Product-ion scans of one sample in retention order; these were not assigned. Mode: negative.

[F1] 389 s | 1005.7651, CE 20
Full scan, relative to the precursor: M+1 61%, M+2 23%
```
1005.7650=100
255.2331=26
749.5314=7
256.2377=4
279.2350=4
750.5184=3
727.3889=1
280.2288=1
750.5629=1
269.2531=1
```

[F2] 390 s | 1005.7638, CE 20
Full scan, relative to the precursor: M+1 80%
```
1005.7616=100
255.2329=27
749.5291=5
279.2359=5
487.2854=4
256.2330=3
767.5406=3
750.5224=2
280.2369=2
768.5264=1
745.5516=1
205.0749=1
769.5452=1
743.5365=1
```

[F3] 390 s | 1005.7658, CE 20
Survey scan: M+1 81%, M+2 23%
```
1005.7642=100
255.2309=26
749.5214=7
256.2341=4
487.2982=3
750.5228=3
279.2198=2
279.2373=2
744.5344=2
725.5204=1
743.5052=1
876.1302=1
488.2805=1
```

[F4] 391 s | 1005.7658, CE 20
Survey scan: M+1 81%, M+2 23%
```
1005.7620=100
255.2303=33
749.5212=8
279.2367=6
256.2421=3
157.0087=3
750.5189=3
280.2399=2
767.5344=2
743.5201=1
```

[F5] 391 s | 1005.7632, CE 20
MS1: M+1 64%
```
1005.7597=100
255.2341=37
279.2330=14
749.5272=6
256.2369=3
767.5388=2
205.1932=2
750.5443=2
749.5681=2
```

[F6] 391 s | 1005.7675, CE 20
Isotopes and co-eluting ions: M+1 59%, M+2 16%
```
1005.7635=100
255.2341=31
749.5140=11
256.2383=9
487.2830=5
279.2346=5
750.5475=4
743.5449=3
745.5314=2
727.5074=2
311.3064=2
767.5499=2
767.4955=2
768.5244=2
990.5613=2
750.5015=1
```

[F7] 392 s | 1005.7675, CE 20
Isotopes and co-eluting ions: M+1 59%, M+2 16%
```
1005.7627=100
255.2322=24
279.2312=6
256.2283=3
256.2421=3
157.0117=3
749.5404=2
767.5396=2
169.0470=2
113.0183=2
750.5098=2
469.2664=2
743.5097=2
280.2487=2
487.2975=1
724.7239=1
105.8896=1
205.0726=1
```

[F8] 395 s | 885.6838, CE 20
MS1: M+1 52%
```
283.2748=100
284.2815=51
382.3838=44
280.2414=41
480.9114=35
279.2265=33
153.9357=31
158.9655=30
669.4374=26
838.4045=26
152.9828=25
719.1235=25
542.2832=23
634.0311=23
277.0458=22
258.8538=21
283.2455=21
```

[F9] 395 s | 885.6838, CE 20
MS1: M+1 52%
```
396.3966=100
158.9795=58
179.0271=42
148.8413=40
159.9774=38
241.2680=33
263.1777=33
283.2667=33
529.2487=33
559.2776=33
```

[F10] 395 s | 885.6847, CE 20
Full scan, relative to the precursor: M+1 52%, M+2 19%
```
580.9905=100
885.6843=87
284.2581=26
204.9478=21
100.9346=20
127.9306=20
158.9736=20
283.2667=20
381.3630=20
605.1960=20
808.3769=20
```

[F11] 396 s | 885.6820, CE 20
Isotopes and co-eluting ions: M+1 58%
```
885.6694=100
158.9771=37
191.8295=28
844.1152=24
104.1139=23
159.9803=22
283.2544=21
713.4401=21
663.5604=18
271.9183=17
211.0722=15
377.7505=15
392.2488=15
501.4608=15
826.6081=15
```

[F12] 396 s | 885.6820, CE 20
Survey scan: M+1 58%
```
885.6718=100
268.1616=32
267.9898=19
814.5938=13
281.2612=13
325.9636=13
133.9591=11
134.8953=11
333.3083=11
152.9879=10
158.9736=10
186.1646=9
```

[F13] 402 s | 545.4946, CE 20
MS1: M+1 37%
```
501.5073=100
502.5083=42
545.4976=42
503.4938=33
504.4882=7
```

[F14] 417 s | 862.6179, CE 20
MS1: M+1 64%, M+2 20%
```
862.6196=100
303.1786=11
453.2268=2
725.4910=2
190.8436=2
590.3786=2
263.0578=1
242.0966=1
145.9731=1
385.1631=1
833.6116=1
522.2963=1
520.2871=1
153.9947=1
519.2595=1
635.5507=1
657.4103=1
815.5875=1
454.2433=1
600.0283=1
761.3560=1
218.0291=1
385.3215=1
231.0874=1
813.7137=1
```

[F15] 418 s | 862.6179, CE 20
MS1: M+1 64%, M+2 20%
```
862.6185=100
453.2234=2
584.2535=2
316.0974=1
828.6414=1
277.2034=1
242.0841=1
616.4196=1
216.0520=1
```

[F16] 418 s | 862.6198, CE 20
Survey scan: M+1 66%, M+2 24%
```
862.6194=100
385.1797=2
828.6105=2
285.0928=1
249.0418=1
628.9974=1
317.1241=1
589.3497=1
523.2998=1
803.5994=1
256.0930=1
594.7077=1
242.0798=1
454.2213=1
```

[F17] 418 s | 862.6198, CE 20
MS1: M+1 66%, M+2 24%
```
862.6206=100
655.5114=3
242.0665=2
521.3004=2
829.6440=1
657.4159=1
385.1643=1
590.3573=1
828.6240=1
243.0733=1
```

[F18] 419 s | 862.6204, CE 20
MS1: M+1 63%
```
862.6188=100
469.8344=3
521.3008=2
624.5201=2
784.5608=1
249.0392=1
352.1934=1
481.1551=1
849.0681=1
479.9746=1
316.0922=1
454.2314=1
860.5239=1
453.2130=1
134.8970=1
520.2872=1
511.9556=1
819.4916=1
385.1802=1
795.4862=1
264.0569=1
217.0734=1
```

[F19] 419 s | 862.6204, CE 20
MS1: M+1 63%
```
862.6210=100
848.5455=2
453.2328=1
473.1465=1
829.6661=1
452.2421=1
483.9429=1
263.0494=1
655.4755=1
831.6210=1
385.1787=1
801.6301=1
802.6478=1
283.1263=1
352.2032=1
454.2279=1
```

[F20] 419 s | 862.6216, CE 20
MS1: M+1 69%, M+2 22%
```
862.6213=100
856.5911=2
385.1647=1
263.0587=1
521.2904=1
316.1000=1
554.3590=1
284.1175=1
152.0343=1
829.6411=1
231.0878=1
219.0756=1
807.4036=1
242.0997=1
832.6141=1
409.6569=1
```

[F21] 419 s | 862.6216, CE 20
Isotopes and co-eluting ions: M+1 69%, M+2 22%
```
862.6197=100
317.1041=2
590.3741=1
385.1869=1
453.3364=1
263.0826=1
504.3058=1
333.8207=1
453.2449=1
231.0876=1
231.1025=1
803.6208=1
835.3384=1
258.1016=1
267.1305=1
560.2326=1
625.4456=1
409.1888=1
```

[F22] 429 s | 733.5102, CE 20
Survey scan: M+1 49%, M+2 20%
```
162.8361=100
421.4439=66
100.9283=53
691.5034=46
158.9816=42
493.4957=39
663.4786=36
120.9436=29
476.6573=29
```

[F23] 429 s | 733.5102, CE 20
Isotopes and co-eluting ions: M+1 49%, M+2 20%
```
160.8423=100
162.8356=75
158.9769=48
669.4645=30
158.9556=21
100.9347=16
100.9430=15
253.2108=14
529.5538=14
671.4620=14
652.4266=14
689.4831=14
455.0579=11
494.1005=11
664.5006=11
690.6009=11
```

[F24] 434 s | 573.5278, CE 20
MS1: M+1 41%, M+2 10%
```
529.5385=100
573.5320=62
530.5412=43
531.5222=26
532.5090=7
```

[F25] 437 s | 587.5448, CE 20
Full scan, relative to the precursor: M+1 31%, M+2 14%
```
543.5515=100
587.5464=80
544.5546=68
545.5405=29
546.5416=12
```

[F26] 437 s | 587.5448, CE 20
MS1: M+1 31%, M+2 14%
```
543.5526=100
587.5384=69
544.5585=48
545.5259=21
546.5479=14
545.5580=12
543.7502=5
```

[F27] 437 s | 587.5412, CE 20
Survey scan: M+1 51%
```
543.5533=100
587.5488=69
544.5570=57
545.5234=21
545.5546=18
547.5112=9
546.5565=4
```

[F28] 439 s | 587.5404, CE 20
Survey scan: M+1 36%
```
543.5513=100
587.5450=62
544.5555=40
545.5612=17
545.5199=12
544.8516=7
546.5604=4
```

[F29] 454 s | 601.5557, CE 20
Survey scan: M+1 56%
```
557.5602=100
601.5481=75
558.5734=35
559.5551=30
560.5436=13
557.6987=5
```

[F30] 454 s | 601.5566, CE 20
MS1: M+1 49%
```
557.5640=100
601.5515=82
558.5673=62
559.5534=39
560.5447=10
598.9070=5
```

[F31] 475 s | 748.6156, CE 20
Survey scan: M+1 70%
```
748.6155=100
188.0841=7
149.0595=6
216.1130=4
191.1049=2
257.1986=2
544.4082=2
189.0886=2
150.0559=2
407.2991=2
203.1018=2
475.3566=2
339.2480=2
612.4905=2
339.2287=2
202.0925=2
609.0512=2
162.0715=1
202.1070=1
202.1222=1
729.6706=1
529.4114=1
534.9724=1
474.3508=1
173.0602=1
671.4819=1
279.2471=1
256.1545=1
269.2658=1
408.2991=1
724.9049=1
227.1109=1
241.1197=1
256.1366=1
277.2193=1
341.2370=1
```

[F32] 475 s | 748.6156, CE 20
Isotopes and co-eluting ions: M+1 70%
```
748.6173=100
340.2245=4
188.0868=4
149.0608=3
429.2927=3
199.2398=3
558.3303=2
199.1079=2
256.1424=2
257.1535=2
150.0627=2
480.9382=2
256.2606=1
541.3853=1
339.2397=1
392.2733=1
611.4781=1
514.9405=1
201.0906=1
169.0042=1
622.4527=1
573.4705=1
272.1762=1
202.1018=1
257.2269=1
189.0837=1
201.0800=1
700.7078=1
310.3395=1
475.3645=1
476.3707=1
485.8296=1
203.1108=1
407.2910=1
```

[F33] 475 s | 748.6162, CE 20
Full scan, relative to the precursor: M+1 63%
```
748.6130=100
149.0634=5
665.4983=4
203.0934=3
202.1032=3
407.2943=2
150.0614=2
188.0766=2
732.5581=2
543.4172=2
136.0554=1
256.1430=1
340.2182=1
340.2355=1
409.2957=1
408.2935=1
476.3492=1
203.1172=1
185.1044=1
271.1651=1
324.1942=1
339.2298=1
153.0038=1
385.7051=1
216.1243=1
312.2099=1
188.0930=1
189.0954=1
664.3909=1
693.3983=1
495.2360=1
612.5018=1
497.6537=1
680.5234=1
204.1199=1
272.1870=1
```

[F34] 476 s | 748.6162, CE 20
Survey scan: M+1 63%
```
748.6152=100
149.0598=7
203.1104=3
202.1004=2
407.2938=2
189.0866=2
188.0835=2
271.1665=2
256.1469=1
392.2694=1
425.3460=1
475.3539=1
611.7647=1
409.2948=1
611.4820=1
204.0935=1
216.1143=1
187.0858=1
629.4752=1
172.0824=1
```

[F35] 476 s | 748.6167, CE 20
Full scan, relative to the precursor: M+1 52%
```
748.6167=100
202.1014=9
188.0848=8
149.0641=7
203.1105=6
189.0876=4
407.2881=3
271.1615=3
256.1396=2
475.3607=2
726.3795=2
150.0668=2
324.2038=2
407.3108=2
339.2267=2
543.4156=1
256.1538=1
596.4950=1
284.1780=1
257.1429=1
339.7849=1
227.1048=1
732.3046=1
277.0168=1
460.3305=1
394.0746=1
136.0572=1
332.0115=1
257.2281=1
340.2589=1
719.7094=1
279.2311=1
340.2343=1
408.3419=1
552.7971=1
```

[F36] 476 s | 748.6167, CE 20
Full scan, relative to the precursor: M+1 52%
```
748.6149=100
149.0622=7
202.1010=7
271.1599=4
189.0907=4
188.0840=3
203.1055=3
272.2839=1
256.1528=1
340.2368=1
476.3594=1
457.7304=1
408.3171=1
405.4258=1
257.1579=1
528.4153=1
679.5344=1
546.4365=1
612.4582=1
150.0573=1
190.0963=1
653.5360=1
544.4638=1
339.2422=1
613.4999=1
```

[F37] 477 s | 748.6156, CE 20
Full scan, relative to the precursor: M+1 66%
```
748.6132=100
149.0603=11
188.0885=6
611.5048=3
203.1083=3
612.4953=3
339.2451=2
318.2399=2
611.4531=2
136.0646=2
191.1126=2
187.9911=1
150.0643=1
338.2402=1
202.0995=1
188.1049=1
460.3548=1
475.3726=1
455.2870=1
227.1006=1
340.2532=1
188.0488=1
543.4247=1
680.5814=1
256.1555=1
202.0823=1
256.1404=1
147.8850=1
340.2363=1
381.1447=1
394.2877=1
```

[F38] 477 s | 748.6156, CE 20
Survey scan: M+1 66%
```
748.6144=100
202.0977=4
324.2108=3
681.8925=3
149.0599=2
271.1865=2
188.0863=2
203.1100=2
202.1148=1
339.2317=1
188.0729=1
543.3994=1
272.1749=1
609.4523=1
152.9993=1
149.0672=1
490.3861=1
339.1913=1
326.2191=1
732.6204=1
284.2728=1
395.2650=1
407.3062=1
421.3244=1
433.7737=1
```

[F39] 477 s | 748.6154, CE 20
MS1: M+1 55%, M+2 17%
```
748.6140=100
149.0606=9
202.1029=5
188.0873=4
407.2836=3
272.1727=2
203.1066=2
475.3494=2
256.1483=1
679.5380=1
392.2676=1
409.3065=1
611.5044=1
324.2153=1
745.3992=1
150.0655=1
408.7490=1
189.0814=1
310.1795=1
204.1292=1
257.1466=1
407.3096=1
256.1755=1
162.0695=1
185.1043=1
476.3447=1
545.4625=1
270.1689=1
340.2446=1
524.5419=1
191.1044=1
```

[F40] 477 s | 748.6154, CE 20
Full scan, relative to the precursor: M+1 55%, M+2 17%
```
748.6132=100
149.0619=9
188.0934=5
188.0829=4
202.1013=4
407.2847=4
256.1487=3
741.9903=3
339.2260=3
189.0944=2
203.1166=2
736.3285=1
150.0661=1
475.3629=1
431.2441=1
743.8264=1
477.3604=1
430.2785=1
257.1561=1
413.1714=1
255.2369=1
408.2934=1
543.4627=1
313.3054=1
243.2163=1
321.2119=1
609.3001=1
340.2306=1
543.3978=1
189.0806=1
```

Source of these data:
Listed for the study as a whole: Arabidopsis thaliana, Oryza sativa, Solanum melongena, blank sample
Instrument: Waters XEVO-G2QTOF
Title: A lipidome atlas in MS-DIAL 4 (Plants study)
